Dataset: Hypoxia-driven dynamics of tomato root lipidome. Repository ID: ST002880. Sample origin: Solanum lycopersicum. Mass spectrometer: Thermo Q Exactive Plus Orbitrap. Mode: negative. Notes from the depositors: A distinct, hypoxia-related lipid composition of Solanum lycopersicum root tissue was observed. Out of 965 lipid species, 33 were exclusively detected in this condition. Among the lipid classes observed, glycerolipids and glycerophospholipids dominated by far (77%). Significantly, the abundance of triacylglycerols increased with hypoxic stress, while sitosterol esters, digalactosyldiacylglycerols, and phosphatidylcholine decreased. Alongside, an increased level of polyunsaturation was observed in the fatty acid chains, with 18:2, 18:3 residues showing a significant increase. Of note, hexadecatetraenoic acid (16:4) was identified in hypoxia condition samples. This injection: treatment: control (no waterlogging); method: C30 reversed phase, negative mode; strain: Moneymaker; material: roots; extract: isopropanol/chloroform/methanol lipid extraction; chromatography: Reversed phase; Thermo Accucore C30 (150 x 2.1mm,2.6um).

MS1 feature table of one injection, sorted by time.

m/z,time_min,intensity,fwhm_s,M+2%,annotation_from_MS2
190.9278,0.06,4.1e6,7,-,
235.9259,0.06,2.6e6,7,-,
225.8970,0.06,2.2e6,7,-,
146.9375,0.06,1.0e6,7,-,
249.9781,0.06,8.6e5,7,-,
134.8934,0.17,8.5e5,6,-,
144.9223,0.19,1.2e7,46,-,
212.9104,0.19,1.4e6,44,-,
145.9225,0.19,1.3e6,46,-,
173.9253,0.19,1.0e6,51,-,
118.9228,0.19,9.5e5,9,-,
118.9229,0.26,8.7e5,18,-,
100.9323,0.44,2.0e6,4,-,
134.8934,0.50,9.2e5,11,-,
115.9194,0.81,1.8e7,47,-,
132.9222,0.81,6.5e6,46,-,
134.8935,0.83,9.1e6,5,-,
100.9322,0.83,3.4e6,26,-,
136.8905,0.83,2.8e6,5,-,
116.9196,0.83,2.1e6,47,-,
163.8964,0.83,1.1e6,3,-,
135.8936,0.83,9.6e5,8,-,
112.9843,0.88,5.9e7,10,1,
139.0059,0.88,3.1e7,11,4,
213.9634,0.88,1.4e7,9,8,
110.9744,0.88,1.3e7,9,-,
269.0436,0.88,1.3e7,11,32,
241.0120,0.88,1.3e7,9,32,
102.9554,0.88,1.1e7,9,-,
279.0723,0.88,9.0e6,14,-,
251.0409,0.88,6.0e6,11,-,
180.9723,0.88,5.6e6,11,-,
219.0143,0.88,4.2e6,14,-,
211.0179,0.88,3.8e6,12,-,
108.9006,0.88,3.0e6,9,-,
238.9316,0.88,2.7e6,9,-,
248.9605,0.88,2.6e6,11,-,
118.9295,0.88,2.4e6,11,-,
205.0350,0.88,2.3e6,9,-,
233.0665,0.88,2.3e6,14,-,
277.9081,0.88,2.2e6,15,-,
129.0181,0.88,2.1e6,14,-,
228.9027,0.88,2.0e6,8,-,
110.8976,0.88,1.9e6,9,-,
152.8827,0.88,1.9e6,8,-,
150.8856,0.88,1.8e6,8,-,
208.9854,0.88,1.8e6,12,-,
233.0389,0.88,1.8e6,14,-,
325.0932,0.88,1.6e6,9,-,
481.1121,0.88,1.6e6,8,-,
264.9347,0.88,1.4e6,11,-,
254.9057,0.88,1.4e6,9,-,
173.0083,0.88,1.4e6,14,-,
261.9948,0.88,1.3e6,15,-,
306.9194,0.88,1.3e6,8,-,
218.1031,0.88,1.3e6,11,-,
126.9038,0.88,1.2e6,9,-,
230.8997,0.88,1.2e6,8,-,
491.1410,0.88,1.2e6,12,-,Gaultherin; C19H26O12 [M+HCOO]-
210.8419,0.88,1.1e6,8,-,
196.9464,0.88,1.1e6,11,-,
220.8708,0.88,1.1e6,8,-,
364.0962,0.88,1.0e6,8,-,
296.8904,0.88,9.8e5,8,-,
345.0499,0.88,9.7e5,8,-,
229.9408,0.88,9.6e5,11,-,
218.8737,0.88,9.6e5,8,-,
316.9481,0.88,9.1e5,9,-,
284.7751,0.88,9.1e5,6,-,
142.9975,0.88,9.0e5,12,-,
160.9145,0.88,9.0e5,9,-,
191.0191,0.88,9.0e5,9,-,
119.9457,0.88,8.5e5,8,-,
322.8934,0.88,8.4e5,9,-,
332.0593,0.90,6.5e6,9,38,
104.9525,0.90,4.4e6,9,-,
342.0880,0.90,4.1e6,14,-,C12H16N5O5S-
170.9434,0.90,2.2e6,9,-,
244.8768,0.90,9.1e5,9,-,
172.9405,0.90,8.5e5,9,-,
179.0277,0.96,5.2e6,11,-,
347.1629,0.96,1.5e6,9,-,
137.0233,0.98,2.2e7,14,-,
444.9459,0.98,1.7e7,6,-,
128.9584,0.98,9.8e6,12,-,
168.8354,0.98,8.5e6,8,-,
325.0588,0.98,4.2e6,8,-,
180.8613,0.98,2.6e6,8,-,
173.0811,0.98,2.6e6,14,-,
178.8643,0.98,2.2e6,8,-,
134.8741,0.98,1.9e6,8,-,
154.9178,0.98,1.7e6,8,-,
190.8902,0.98,1.5e6,8,-,
182.8591,0.98,1.1e6,8,-,
145.0397,0.98,1.0e6,8,-,
289.1215,0.98,9.6e5,6,-,
321.1464,0.98,9.4e5,11,-,
357.1923,0.98,9.1e5,11,-,
149.0234,0.98,8.7e5,9,-,
170.8324,1.01,1.3e7,8,50,
121.0282,1.01,8.2e6,8,-,
269.1397,1.01,5.5e6,12,-,C14H21O5-
174.8284,1.01,3.0e6,8,-,
369.1048,1.01,2.7e6,4,-,
187.0969,1.01,2.5e6,9,-,
188.8932,1.01,1.7e6,8,-,
164.9466,1.01,1.5e6,9,-,
291.0813,1.01,1.4e6,15,-,
171.1018,1.01,1.3e6,11,-,
199.0970,1.01,1.3e6,8,-,
371.1008,1.01,1.2e6,6,-,
187.0392,1.01,1.1e6,15,-,
176.8255,1.01,1.0e6,6,-,
266.9104,1.01,9.6e5,8,-,
299.1502,1.01,9.4e5,11,-,
229.1443,1.01,8.9e5,14,-,
333.1281,1.03,4.1e7,9,4,
163.0325,1.03,1.7e7,9,4,
198.9221,1.03,9.6e6,11,55,
219.0594,1.03,7.5e6,8,-,
250.0479,1.03,7.1e6,8,13,
201.1127,1.03,6.8e6,11,-,
209.0386,1.03,5.2e6,8,-,
305.0968,1.03,3.8e6,11,-,
202.9178,1.03,3.6e6,12,-,
394.1873,1.03,3.1e6,9,-,
131.0603,1.03,2.7e6,11,-,
316.9582,1.03,2.6e6,6,-,
365.1096,1.03,2.5e6,6,46,
156.9288,1.03,2.2e6,9,-,
225.0717,1.03,1.9e6,9,-,
443.2654,1.03,1.8e6,11,-,
158.9276,1.03,1.7e6,9,-,
345.1280,1.03,1.6e6,17,-,
211.0971,1.03,1.6e6,9,-,
318.9551,1.03,1.5e6,6,-,
131.0702,1.03,1.5e6,9,-,
151.0390,1.03,1.4e6,11,-,
327.2179,1.03,1.4e6,11,-,
481.2295,1.03,1.4e6,8,-,C21H37O12-
205.0435,1.03,1.2e6,9,-,
343.1124,1.03,1.2e6,9,-,
270.9527,1.03,1.2e6,6,-,
115.0195,1.03,1.2e6,8,-,
205.0329,1.03,1.2e6,6,-,
110.9416,1.03,9.7e5,11,-,
319.1124,1.03,9.4e5,9,-,
242.1761,1.03,9.3e5,8,-,
320.9536,1.03,9.1e5,6,-,
134.0057,1.03,8.6e5,9,-,
301.8431,1.03,8.4e5,6,-,
232.0436,1.06,5.6e7,11,4,
138.0185,1.06,9.4e6,8,-,
188.0281,1.06,4.4e6,9,-,
154.9318,1.06,4.0e6,9,-,
145.0859,1.06,3.8e6,9,-,
279.1274,1.06,3.4e6,11,-,
185.0812,1.06,2.4e6,9,-,
228.9842,1.06,2.4e6,14,-,
162.0242,1.06,1.6e6,11,-,
239.0874,1.06,1.5e6,8,-,
159.1017,1.06,1.3e6,9,-,
165.9699,1.06,1.1e6,8,-,
361.1232,1.06,1.0e6,9,-,
262.9590,1.06,9.8e5,6,-,
215.1285,1.06,9.3e5,11,-,
169.0860,1.06,9.2e5,11,-,
255.1239,1.06,9.0e5,9,-,
315.1275,1.08,9.0e7,11,4,
329.1332,1.08,2.9e7,9,4,
150.0009,1.08,2.0e7,9,4,
115.9194,1.08,1.7e7,6,-,
357.1282,1.08,4.0e6,11,-,
263.0861,1.08,3.4e6,9,-,
152.0343,1.08,3.1e6,9,-,
156.9800,1.08,1.4e6,12,-,
375.1386,1.08,1.3e6,9,-,
281.1433,1.08,1.3e6,11,-,
160.9345,1.08,1.2e6,6,-,
165.9079,1.08,1.1e6,8,-,
331.1129,1.08,1.1e6,9,-,
377.0372,1.08,1.0e6,8,-,
363.1388,1.08,1.0e6,11,-,
431.2016,1.08,8.6e5,11,-,
115.0751,1.08,8.4e5,14,-,
165.9781,1.11,2.8e8,9,9,
158.9745,1.11,3.3e7,12,3,
221.0816,1.11,5.0e6,9,-,
166.9776,1.11,4.3e6,8,-,
496.1196,1.11,3.9e6,8,-,
159.9746,1.11,3.9e6,12,-,
173.1175,1.11,2.7e6,12,-,
293.1665,1.11,2.6e6,9,-,
277.1017,1.11,1.9e6,8,-,
164.0167,1.11,1.8e6,8,-,
249.1530,1.11,1.7e6,6,-,
645.2678,1.11,1.5e6,8,-,
489.1162,1.11,1.4e6,8,-,
375.0212,1.11,1.4e6,8,-,
237.0702,1.11,1.3e6,8,-,
287.1504,1.11,1.2e6,12,-,
443.1259,1.11,1.2e6,8,-,
265.9046,1.11,1.2e6,6,-,
181.9733,1.11,1.2e6,9,-,
241.1444,1.11,1.2e6,9,-,
227.1286,1.11,1.2e6,17,-,C12H19O4-
319.9036,1.11,1.1e6,8,-,
403.1698,1.11,1.1e6,11,-,
413.1907,1.11,1.1e6,11,-,
449.2109,1.11,1.1e6,8,-,
237.1169,1.11,9.8e5,6,-,
295.1552,1.11,9.7e5,11,-,
307.1588,1.11,8.4e5,9,-,
323.2230,1.14,1.3e7,9,-,C19H31O4-
183.1019,1.14,5.5e6,8,-,
247.0910,1.14,4.3e6,6,-,
193.0864,1.14,3.8e6,8,-,
253.1446,1.14,1.9e6,12,-,C14H21O4-
325.2023,1.14,1.5e6,11,-,
409.1596,1.14,1.0e6,8,-,
369.2285,1.14,9.8e5,9,-,
319.1486,1.14,9.4e5,9,-,
223.1337,1.16,5.2e6,8,-,
375.1749,1.16,4.7e6,8,-,
407.1689,1.16,3.0e6,8,-,
141.0909,1.16,2.7e6,9,-,
336.0737,1.16,2.4e6,6,-,
309.1710,1.16,2.4e6,9,-,
357.2286,1.16,1.9e6,8,-,
337.2024,1.16,1.3e6,14,-,C19H29O5-
207.1022,1.16,1.1e6,11,-,
299.1324,1.16,1.0e6,8,-,
371.1800,1.16,9.9e5,8,-,
357.1645,1.16,8.6e5,8,-,
293.1761,1.19,5.8e7,6,2,
339.2178,1.19,9.5e6,8,2,C19H31O5-
267.1604,1.19,8.1e6,16,-,
681.2979,1.19,4.8e6,9,-,
261.1069,1.19,3.4e6,8,-,
587.3597,1.19,3.0e6,6,-,
309.2074,1.19,2.7e6,11,-,
187.1333,1.19,2.7e6,8,-,
236.1053,1.19,2.4e6,6,-,
395.1799,1.19,2.1e6,9,-,
321.2072,1.19,2.0e6,13,-,C19H29O4-
221.1543,1.19,1.7e6,6,-,
339.1816,1.19,1.7e6,8,-,
387.2867,1.19,1.7e6,5,-,
331.1764,1.19,1.4e6,9,-,
361.1593,1.19,1.1e6,8,-,
220.1463,1.19,1.0e6,8,-,
265.1480,1.21,1.6e8,6,4,
296.0322,1.21,2.1e7,11,9,
116.9058,1.21,1.3e7,8,-,
118.9028,1.21,1.2e7,8,-,
239.1287,1.21,7.7e6,11,-,C13H19O4-
120.8999,1.21,4.4e6,8,-,
341.2335,1.21,3.2e6,9,-,
367.1916,1.21,2.2e6,8,-,
901.4474,1.21,1.4e6,5,-,
329.1607,1.21,1.2e6,13,-,
293.0870,1.21,9.2e5,13,-,
663.3514,1.24,4.9e6,5,10,
277.1843,1.24,2.8e6,11,-,
275.1226,1.24,2.7e6,14,-,
297.1531,1.24,2.7e6,8,-,
399.1749,1.24,1.9e6,16,-,
443.2012,1.24,1.5e6,18,-,
384.2759,1.24,1.2e6,10,-,
397.1955,1.27,2.5e7,21,4,
179.1069,1.27,2.0e7,16,1,
225.1129,1.27,1.1e6,16,-,
306.0708,1.27,9.6e5,10,-,
158.9745,1.29,1.5e7,30,-,
557.1785,1.29,9.1e5,19,-,
511.1884,1.29,8.6e5,21,-,
311.2231,1.32,2.4e6,19,-,C18H31O4-
359.1438,1.32,1.4e6,21,-,
174.9553,1.32,8.9e5,161,-,
440.1927,1.37,1.1e7,26,5,C21H30NO9-
394.1871,1.37,6.1e6,26,4,C20H28NO7-
334.1660,1.37,1.1e6,26,-,
311.1690,1.53,3.5e6,32,2,
328.0045,1.53,2.0e6,10,12,
289.1382,1.53,2.0e6,19,4,
660.3429,1.53,1.9e6,16,-,
359.2079,1.53,1.2e6,22,-,
323.2230,1.64,6.9e6,27,2,C19H31O4-
508.1800,1.64,5.3e6,16,5,
554.1700,1.64,1.7e6,26,9,
113.9249,1.64,9.8e5,77,-,
293.2125,1.64,9.6e5,26,-,
193.9260,1.67,2.7e6,604,-,
485.2483,1.67,2.2e6,53,-,
353.2006,1.67,1.8e6,15,-,
189.9204,1.67,1.4e6,240,-,
112.9842,1.69,1.4e7,21,-,
317.1331,1.75,1.6e7,19,5,
425.2273,1.75,9.8e5,27,-,
303.1539,1.80,7.6e6,21,-,
233.1545,1.80,3.2e6,19,-,
309.1744,1.80,2.6e6,18,-,
397.2266,1.80,1.0e6,10,-,
291.2003,1.83,1.4e6,24,7,
474.2629,1.83,8.4e5,24,-,LPE 18:3; C23H42NO7P [M-H]-
293.1795,1.88,1.0e7,32,5,
158.9745,1.91,1.4e7,16,-,
304.1574,1.91,1.4e6,21,-,
443.2013,1.93,2.1e6,26,-,
112.9842,1.99,2.0e7,53,-,
134.8935,1.99,1.2e6,10,-,
131.0602,1.99,9.9e5,6,-,
383.2231,2.04,1.3e6,27,-,
413.1907,2.10,9.2e6,27,4,
295.2280,2.10,5.3e6,29,2,C18H31O3-
158.9745,2.18,1.1e7,10,-,
564.3309,2.23,4.1e6,27,6,LPC 18:2; C26H50NO7P [M+HCOO]-
431.1624,2.26,8.5e5,21,-,
325.1845,2.28,2.4e6,37,5,
149.9358,2.31,9.5e5,558,-,
116.9196,2.34,2.2e6,93,-,
476.2784,2.36,4.6e6,26,4,LPE 18:2; C23H44NO7P [M-H]-
145.9225,2.36,1.6e6,474,-,
113.9249,2.36,9.0e5,14,-,
250.1449,2.42,2.2e6,22,-,
317.1694,2.44,8.9e6,22,4,
502.2062,2.47,9.5e5,30,-,
465.2581,2.50,7.7e6,29,4,
579.2513,2.50,1.0e6,29,-,
511.2637,2.50,8.4e5,29,-,
369.2072,2.58,9.6e5,29,-,C23H29O4-
192.9282,2.60,1.7e6,601,-,
113.9249,2.60,9.2e5,13,-,
467.2385,2.60,8.4e5,27,-,
371.2230,2.63,8.8e5,27,-,C23H31O4-
474.0234,2.63,8.4e5,26,17,
353.2124,2.71,3.4e7,27,3,
339.2000,2.84,1.6e6,37,6,
337.2058,2.84,8.7e5,13,-,
469.2860,2.90,7.9e6,11,6,
331.1852,2.90,4.7e6,16,4,
144.9223,2.92,1.4e7,473,-,
485.2811,2.92,5.4e6,13,7,
163.0325,2.92,1.3e6,32,5,
113.9249,2.92,1.0e6,11,-,
113.9249,3.00,1.0e6,24,-,
540.3308,3.06,8.6e6,26,6,
452.2784,3.19,9.5e6,22,4,
401.2334,3.22,4.0e6,22,-,
369.2436,3.22,2.0e6,26,4,
158.9745,3.25,1.7e7,66,-,
112.9842,3.25,1.6e7,42,-,
501.2584,3.27,8.3e6,32,4,
573.3904,3.33,3.0e6,26,9,
493.2896,3.33,9.5e5,26,-,
444.1248,3.35,9.0e5,18,7,
554.3464,3.43,2.5e6,27,-,
355.2280,3.43,1.4e6,24,-,
485.3380,3.46,5.2e6,22,5,
487.2427,3.46,9.1e5,29,-,
113.9249,3.46,8.4e5,22,-,
295.2279,3.49,1.3e6,22,-,C18H31O3-
134.8934,3.49,1.2e6,24,-,
469.2531,3.49,1.1e6,14,-,
321.2106,3.54,3.4e6,13,5,
134.8934,3.57,1.5e6,27,-,
219.1750,3.62,6.7e7,18,1,
345.2007,3.62,3.1e6,24,-,
488.2267,3.62,2.0e6,13,4,
320.0786,3.65,1.7e7,6,8,
265.1811,3.65,2.4e6,18,-,C16H25O3-
466.2939,3.86,2.2e6,29,5,LPE 17:0; C22H46NO7P [M-H]-
113.9249,3.86,9.2e5,10,-,
113.9249,4.05,8.8e5,34,-,
158.9745,4.07,1.2e7,22,-,
134.8937,4.26,1.2e6,6,-,
271.2281,4.37,1.3e6,14,-,
158.9745,4.39,1.7e7,19,-,
339.2330,4.42,2.0e7,21,3,
409.2320,4.47,1.7e7,22,4,
455.2377,4.47,2.3e6,22,3,
523.2249,4.47,1.8e6,24,4,
163.0325,4.47,9.0e5,26,7,
467.2704,4.50,1.8e6,21,7,
165.9781,4.55,5.1e6,34,-,
504.2039,4.55,1.9e6,22,8,
579.3264,4.58,1.2e6,13,7,
533.3208,4.61,6.9e6,26,6,
693.3038,4.61,9.1e5,26,17,
134.8934,4.63,2.0e6,18,-,
372.1247,4.63,1.2e6,22,3,
647.3140,4.63,9.6e5,27,-,
327.1271,4.63,8.8e5,21,-,
112.9842,4.71,2.1e7,160,-,
134.8935,4.71,1.8e6,11,-,
359.2165,4.79,2.2e6,24,5,
113.9249,4.95,8.9e5,6,-,
158.9745,4.98,1.7e7,48,-,
398.1403,5.03,9.9e5,13,4,
419.3016,5.09,4.1e6,10,4,
